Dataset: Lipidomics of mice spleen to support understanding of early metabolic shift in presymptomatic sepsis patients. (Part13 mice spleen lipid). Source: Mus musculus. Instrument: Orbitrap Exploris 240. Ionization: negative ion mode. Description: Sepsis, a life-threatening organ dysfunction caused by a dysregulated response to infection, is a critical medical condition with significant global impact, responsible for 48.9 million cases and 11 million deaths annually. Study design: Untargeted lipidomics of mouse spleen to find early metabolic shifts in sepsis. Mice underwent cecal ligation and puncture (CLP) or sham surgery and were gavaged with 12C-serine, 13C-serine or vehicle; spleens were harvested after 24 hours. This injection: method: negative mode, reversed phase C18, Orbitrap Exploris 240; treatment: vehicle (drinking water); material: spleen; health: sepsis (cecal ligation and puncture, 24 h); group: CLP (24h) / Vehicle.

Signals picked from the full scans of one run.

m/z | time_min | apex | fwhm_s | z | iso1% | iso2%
298.046 | 8.07 | 1.0e6 | 7 | - | - | -
1068.064 | 8.07 | 4.7e5 | 13 | - | - | -
1005.152 | 8.07 | 3.4e5 | 7 | 1 | 90 | -
867.186 | 8.07 | 2.9e5 | 9 | 1 | 84 | -
227.494 | 8.07 | 2.0e5 | 15 | - | - | -
1118.137 | 8.07 | 1.8e5 | 9 | - | - | -
237.812 | 8.07 | 1.8e5 | 8 | - | - | -
315.058 | 8.07 | 1.8e5 | 8 | - | - | -
976.232 | 8.08 | 4.9e5 | 8 | - | - | -
1071.179 | 8.08 | 4.2e5 | 12 | - | - | -
973.219 | 8.08 | 4.0e5 | 9 | - | - | -
997.122 | 8.08 | 3.8e5 | 12 | 1 | 93 | -
962.468 | 8.08 | 2.7e5 | 12 | - | - | -
1103.133 | 8.08 | 2.1e5 | 18 | - | - | -
570.845 | 8.08 | 2.1e5 | 8 | - | - | -
1043.182 | 8.08 | 2.0e5 | 5 | - | - | -
1074.178 | 8.08 | 1.7e5 | 5 | - | - | -
937.182 | 8.09 | 3.7e5 | 5 | 1 | 56 | -
1028.098 | 8.09 | 2.7e5 | 14 | - | - | -
1028.192 | 8.09 | 1.7e5 | 4 | - | - | -
1073.178 | 8.12 | 2.8e5 | 14 | - | - | -
372.901 | 8.12 | 2.1e5 | 12 | - | - | -
887.565 | 8.13 | 8.1e5 | 8 | 1 | 54 | -
832.510 | 8.13 | 7.6e5 | 9 | 1 | 50 | -
203.074 | 8.13 | 3.8e5 | 18 | - | - | -
655.087 | 8.13 | 3.3e5 | 10 | - | - | -
818.177 | 8.14 | 9.7e5 | 10 | 1 | 60 | -
653.086 | 8.14 | 8.5e5 | 9 | - | - | -
894.481 | 8.14 | 3.9e5 | 12 | 1 | 49 | -
1055.152 | 8.14 | 2.4e5 | 8 | - | - | -
787.576 | 8.14 | 2.3e5 | 7 | - | - | -
745.207 | 8.15 | 3.5e5 | 8 | - | - | -
900.497 | 8.15 | 2.1e5 | 9 | - | - | -
795.141 | 8.15 | 1.6e5 | 6 | - | - | -
892.172 | 8.16 | 5.6e5 | 9 | - | - | -
811.126 | 8.16 | 3.2e5 | 8 | - | - | -
927.562 | 8.16 | 3.1e5 | 9 | 1 | 60 | -
672.100 | 8.16 | 2.8e5 | 8 | - | - | -
1038.128 | 8.16 | 2.3e5 | 7 | - | - | -
966.103 | 8.16 | 1.6e5 | 3 | - | - | -
900.181 | 8.17 | 6.2e5 | 8 | 1 | 70 | 48
865.592 | 8.17 | 5.8e5 | 9 | 1 | 57 | -
859.184 | 8.17 | 5.1e5 | 10 | - | - | -
796.598 | 8.17 | 4.8e5 | 10 | - | - | -
654.088 | 8.17 | 4.0e5 | 8 | - | - | -
968.088 | 8.17 | 2.8e5 | 7 | - | - | -
736.548 | 8.17 | 2.4e5 | 7 | - | - | -
920.082 | 8.17 | 2.2e5 | 7 | - | - | -
930.112 | 8.18 | 4.4e5 | 7 | 1 | 63 | -
918.205 | 8.18 | 2.9e5 | 7 | - | - | -
982.088 | 8.18 | 2.6e5 | 7 | - | - | -
751.132 | 8.18 | 2.1e5 | 8 | - | - | -
714.147 | 8.18 | 1.6e5 | 12 | - | - | -
862.596 | 8.19 | 1.1e6 | 10 | 1 | 52 | 26
743.051 | 8.19 | 6.8e5 | 10 | - | - | -
860.185 | 8.19 | 4.9e5 | 8 | - | - | -
671.099 | 8.19 | 4.9e5 | 8 | - | - | -
861.182 | 8.19 | 4.7e5 | 10 | 1 | 58 | 43
745.050 | 8.19 | 4.2e5 | 8 | - | - | -
673.097 | 8.19 | 2.7e5 | 7 | - | - | -
877.159 | 8.19 | 2.1e5 | 3 | - | - | -
813.126 | 8.19 | 2.0e5 | 8 | - | - | -
854.591 | 8.20 | 1.3e6 | 9 | 1 | 47 | 17
830.582 | 8.20 | 4.5e5 | 12 | - | - | -
899.183 | 8.21 | 1.1e6 | 10 | - | - | -
958.054 | 8.21 | 3.5e5 | 8 | 1 | 80 | 106
783.498 | 8.21 | 2.8e5 | 6 | - | - | -
983.090 | 8.21 | 2.6e5 | 7 | 1 | 82 | -
921.085 | 8.21 | 2.1e5 | 5 | - | - | -
790.560 | 8.22 | 3.7e5 | 11 | - | - | -
896.561 | 8.22 | 3.2e5 | 10 | - | - | -
970.083 | 8.22 | 2.3e5 | 7 | 1 | 62 | -
938.102 | 8.22 | 2.2e5 | 7 | - | - | -
791.546 | 8.22 | 1.8e5 | 12 | - | - | -
829.579 | 8.25 | 1.5e6 | 11 | - | - | -
875.158 | 8.25 | 8.2e5 | 13 | 1 | 47 | -
844.472 | 8.25 | 2.9e5 | 12 | - | - | -
1100.133 | 8.25 | 2.3e5 | 4 | - | - | -
713.145 | 8.25 | 2.1e5 | 13 | - | - | -
878.552 | 8.25 | 1.8e5 | 5 | - | - | -
1102.053 | 8.25 | 1.7e5 | 7 | - | - | -
879.194 | 8.26 | 1.0e6 | 7 | 1 | 72 | 61
782.494 | 8.26 | 3.3e5 | 9 | - | - | -
1055.042 | 8.26 | 1.9e5 | 7 | 1 | 104 | 86
1145.094 | 8.27 | 2.4e5 | 8 | 1 | 96 | 84
595.099 | 8.28 | 6.2e5 | 8 | 1 | 54 | 41
1132.135 | 8.28 | 2.8e5 | 6 | 1 | 87 | 60
1006.428 | 8.28 | 2.2e5 | 9 | 1 | 43 | -
866.453 | 8.28 | 1.6e5 | 5 | 1 | 54 | -
902.113 | 8.29 | 8.1e5 | 8 | 1 | 61 | 57
758.191 | 8.29 | 3.3e5 | 7 | 1 | 70 | 41
896.081 | 8.29 | 2.8e5 | 9 | 1 | 37 | -
967.173 | 8.29 | 2.0e5 | 12 | - | - | -
884.053 | 8.29 | 2.0e5 | 10 | 1 | 67 | 50
882.056 | 8.29 | 1.8e5 | 9 | 1 | 64 | -
892.085 | 8.30 | 6.7e5 | 10 | 1 | 78 | 85
877.118 | 8.30 | 3.3e5 | 9 | 1 | 79 | 71
1131.133 | 8.30 | 2.1e5 | 8 | - | - | -
814.500 | 8.31 | 1.4e6 | 9 | 1 | 50 | 17
876.469 | 8.31 | 8.6e5 | 9 | 1 | 57 | 17
